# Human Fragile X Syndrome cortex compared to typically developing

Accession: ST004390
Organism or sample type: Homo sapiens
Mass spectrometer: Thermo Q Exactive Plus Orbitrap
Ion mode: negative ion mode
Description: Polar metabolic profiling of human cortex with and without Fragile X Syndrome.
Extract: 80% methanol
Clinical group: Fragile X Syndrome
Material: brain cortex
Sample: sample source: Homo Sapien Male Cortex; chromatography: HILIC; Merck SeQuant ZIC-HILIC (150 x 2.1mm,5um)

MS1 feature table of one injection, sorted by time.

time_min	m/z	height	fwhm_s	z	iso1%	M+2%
7.04	251.115	3.7e4	20	-	-	-
7.04	286.039	3.7e4	19	-	-	-
7.04	159.076	3.4e4	7	-	-	-
7.04	103.998	3.3e4	50	-	-	-
7.05	322.095	8.3e4	14	1	11	-
7.05	249.079	6.5e4	17	-	-	-
7.05	354.117	5.9e4	13	1	15	-
7.07	205.082	3.5e5	24	-	-	-
7.07	75.007	2.9e5	9	-	-	-
7.07	173.042	1.7e5	19	-	-	-
7.07	71.012	1.7e5	39	-	-	-
7.07	212.023	8.9e4	14	-	-	-
7.07	121.049	6.7e4	72	-	-	-
7.07	410.990	5.2e4	16	-	-	-
7.07	213.035	4.2e4	17	-	-	-
7.07	206.163	4.0e4	59	-	-	-
7.07	406.902	3.6e4	24	-	-	-
7.07	354.105	3.3e4	16	-	-	-
7.07	378.105	1.5e5	22	1	16	-
7.09	341.172	1.1e5	14	1	17	-
7.09	134.046	7.7e4	49	-	-	-
7.09	89.050	4.5e4	35	-	-	-
7.09	258.110	3.8e4	18	-	-	-
7.09	244.083	3.5e4	26	-	-	-
7.09	156.066	3.3e4	7	-	-	-
7.09	369.099	6.9e4	16	-	-	-
7.11	93.996	1.8e5	16	-	-	-
7.11	137.986	5.8e4	17	-	-	-
7.11	191.040	5.6e4	17	-	-	-
7.11	131.070	3.8e4	32	-	-	-
7.14	385.110	3.6e4	19	-	-	-
7.14	168.049	3.4e4	37	-	-	-
7.14	369.121	1.9e5	13	1	17	-
7.16	204.033	2.5e5	23	1	9	-
7.16	167.013	1.4e5	22	-	-	-
7.16	171.077	1.4e5	27	-	-	-
7.16	291.088	1.3e5	13	1	14	-
7.16	249.042	8.7e4	14	-	-	-
7.16	242.115	7.0e4	27	-	-	-
7.16	135.044	5.4e4	6	-	-	-
7.16	329.055	5.2e4	13	-	-	-
7.16	368.124	5.0e4	14	-	-	-
7.16	124.006	4.0e4	20	-	-	-
7.17	241.094	1.3e5	24	1	15	-
7.19	121.028	3.1e5	49	1	9	-
7.21	222.098	1.1e5	14	-	-	-
7.21	405.096	4.3e4	12	1	20	-
7.21	384.118	1.3e5	17	1	11	-
7.23	114.018	3.0e5	23	-	-	-
7.23	135.035	2.1e5	4	-	-	-
7.23	107.035	1.4e5	10	-	-	-
7.23	83.024	7.8e4	7	-	-	-
7.23	135.080	7.5e4	7	-	-	-
7.23	72.992	5.6e4	27	-	-	-
7.23	269.070	5.1e4	20	-	-	-
7.23	86.023	4.9e4	24	-	-	-
7.23	91.029	4.5e4	9	-	-	-
7.23	272.173	3.7e4	22	-	-	-
7.23	105.045	3.6e4	12	-	-	-
7.23	136.050	3.4e4	6	-	-	-
7.26	135.023	2.5e5	14	-	-	-
7.26	135.024	1.8e5	6	-	-	-
7.26	356.120	1.8e5	16	-	-	-
7.26	100.984	3.6e4	82	-	-	-
7.26	124.039	3.4e4	13	-	-	-
7.26	290.050	5.6e4	14	1	12	-
7.28	320.080	1.6e5	13	-	-	-
7.28	135.043	1.3e5	6	-	-	-
7.28	135.036	1.3e5	9	-	-	-
7.28	135.012	1.2e5	4	-	-	-
7.28	90.970	9.1e4	79	-	-	-
7.28	173.092	8.4e4	20	-	-	-
7.28	135.017	6.6e4	7	-	-	-
7.28	319.083	4.5e4	12	-	-	-
7.31	117.018	3.5e5	14	-	-	-
7.31	276.053	1.3e5	12	-	-	-
7.31	345.104	7.1e4	16	1	23	-
7.31	310.024	4.2e4	9	-	-	-
7.33	293.069	1.7e5	29	1	16	-
7.33	134.977	8.9e4	13	-	-	-
7.33	135.013	7.5e4	7	-	-	-
7.33	244.167	6.6e4	20	1	9	-
7.33	200.056	4.5e4	30	-	-	-
7.33	275.057	3.6e4	10	-	-	-
7.35	664.119	3.7e5	25	1	27	-
7.35	238.007	1.1e5	28	-	-	-
7.35	157.011	7.7e4	19	-	-	-
7.35	194.996	6.0e4	23	-	-	-
7.35	367.126	5.9e4	26	-	-	-
7.35	315.985	5.3e4	20	-	-	-
7.35	302.050	4.0e4	15	-	-	-
7.35	394.958	3.8e4	18	-	-	-
7.36	327.057	2.1e5	29	-	-	-
7.38	93.016	3.9e4	107	-	-	-
7.38	313.024	2.6e5	13	1	11	5
7.40	287.052	1.4e5	19	1	13	-
7.40	233.047	9.4e4	16	1	15	-
7.40	271.067	5.9e4	13	-	-	-
7.40	143.034	5.7e4	25	-	-	-
7.40	176.985	3.7e4	16	-	-	-
7.40	277.104	3.6e4	25	-	-	-
7.41	378.097	1.7e5	18	-	-	-
7.41	316.981	1.3e5	26	-	-	-
7.41	401.057	3.5e4	16	-	-	-
7.43	315.094	2.3e5	16	1	13	-
7.43	346.056	1.5e5	20	1	15	-
7.43	135.044	9.4e4	17	-	-	-
7.43	391.001	6.5e4	13	1	18	-
7.43	304.048	5.4e4	10	-	-	-
7.43	282.034	4.0e4	18	-	-	-
7.43	161.027	3.6e4	7	-	-	-
7.45	113.023	1.9e5	12	-	-	-
7.45	135.036	1.4e5	14	-	-	-
7.45	334.992	9.6e4	29	-	-	-
7.45	323.060	5.3e4	16	-	-	-
7.45	153.016	4.3e4	22	-	-	-
7.45	325.040	1.6e5	13	-	-	-
7.47	109.039	2.0e5	7	-	-	-
7.47	145.050	1.4e5	6	-	-	-
7.47	357.049	1.1e5	16	1	14	-
7.47	169.024	1.1e5	17	-	-	-
7.47	572.081	8.3e4	23	-	-	-
7.47	120.056	7.8e4	6	-	-	-
7.47	123.055	5.9e4	7	-	-	-
7.47	82.040	5.8e4	6	-	-	-
7.47	157.050	5.6e4	6	-	-	-
7.47	250.075	4.6e4	19	-	-	-
7.47	155.107	3.7e4	23	-	-	-
7.47	81.044	3.4e4	10	-	-	-
7.50	283.030	1.5e5	17	-	-	-
7.50	305.045	1.1e5	19	-	-	-
7.50	167.013	1.1e5	7	-	-	-
7.50	348.074	1.1e5	12	1	15	-
7.50	201.087	1.0e5	32	-	-	-
7.50	267.025	8.9e4	13	-	-	-
7.50	358.061	7.3e4	20	-	-	-
7.50	135.018	7.1e4	6	-	-	-
7.50	292.073	4.3e4	26	-	-	-
7.52	413.072	2.9e5	12	1	17	4
7.52	152.995	2.8e5	12	-	-	-
7.52	168.017	2.7e5	17	-	-	-
7.52	366.109	2.6e5	14	-	-	-
7.52	328.053	1.9e5	16	1	15	-
7.52	267.073	9.2e4	4	-	-	-
7.52	361.007	8.2e4	23	1	17	-
7.52	435.054	8.0e4	10	-	-	-
7.52	158.045	6.7e4	14	-	-	-
7.52	277.074	5.7e4	12	-	-	-
7.52	243.062	5.3e4	4	-	-	-
7.52	379.069	3.5e4	17	-	-	-
7.55	166.012	4.8e4	27	-	-	-
7.55	175.115	4.2e4	36	-	-	-
7.57	357.032	2.1e5	13	-	-	-
7.57	189.002	2.1e5	17	-	-	-
7.57	124.014	8.3e4	19	-	-	-
7.57	354.093	6.9e4	17	-	-	-
7.57	379.030	6.0e4	9	-	-	-
7.57	359.048	5.7e4	16	-	-	-
7.57	103.998	4.4e4	20	-	-	-
7.57	359.065	3.4e4	14	-	-	-
7.58	268.105	5.1e4	21	-	-	-
7.60	352.094	1.6e5	17	-	-	-
7.60	167.027	1.1e5	13	-	-	-
7.60	74.992	8.6e4	76	-	-	-
7.60	103.002	5.7e4	14	-	-	-
7.60	207.000	4.2e4	12	-	-	-
7.60	93.016	4.0e4	19	-	-	-
7.60	371.082	3.9e4	10	-	-	-
7.60	167.090	3.7e4	17	-	-	-
7.60	116.927	3.5e4	9	-	-	-
7.60	326.109	3.3e4	6	-	-	-
7.60	320.092	1.3e5	20	-	-	-
7.62	191.055	1.2e5	14	-	-	-
7.62	307.067	9.9e4	14	-	-	-
7.62	163.024	8.7e4	20	-	-	-
7.62	253.093	6.7e4	21	-	-	-
7.62	185.117	5.1e4	128	-	-	-
7.62	110.975	4.5e4	16	-	-	-
7.62	398.095	4.3e4	11	-	-	-
7.62	258.073	3.8e4	12	-	-	-
7.62	254.015	3.8e4	4	-	-	-
7.62	368.125	3.1e5	12	-	-	-
7.62	333.069	1.8e5	14	1	14	-
7.64	397.116	1.1e5	13	-	-	-
7.64	120.011	1.0e5	16	-	-	-
7.64	252.055	8.9e4	16	-	-	-
7.64	89.020	8.5e4	13	-	-	-
7.65	289.061	5.5e4	16	-	-	-
7.67	203.053	3.3e5	12	1	7	-
7.67	78.958	1.4e5	9	-	-	-
7.67	213.186	7.2e4	24	-	-	-
7.67	345.104	6.5e4	12	-	-	-
7.67	221.051	6.2e4	8	-	-	-
7.67	216.036	5.8e4	9	-	-	-
7.67	168.066	4.7e4	23	-	-	-
7.67	243.046	4.3e4	9	-	-	-
7.67	363.074	3.7e4	14	-	-	-
7.67	476.127	9.3e4	13	1	21	-
7.67	273.121	5.0e4	20	-	-	-
7.69	212.056	2.9e5	22	1	11	-
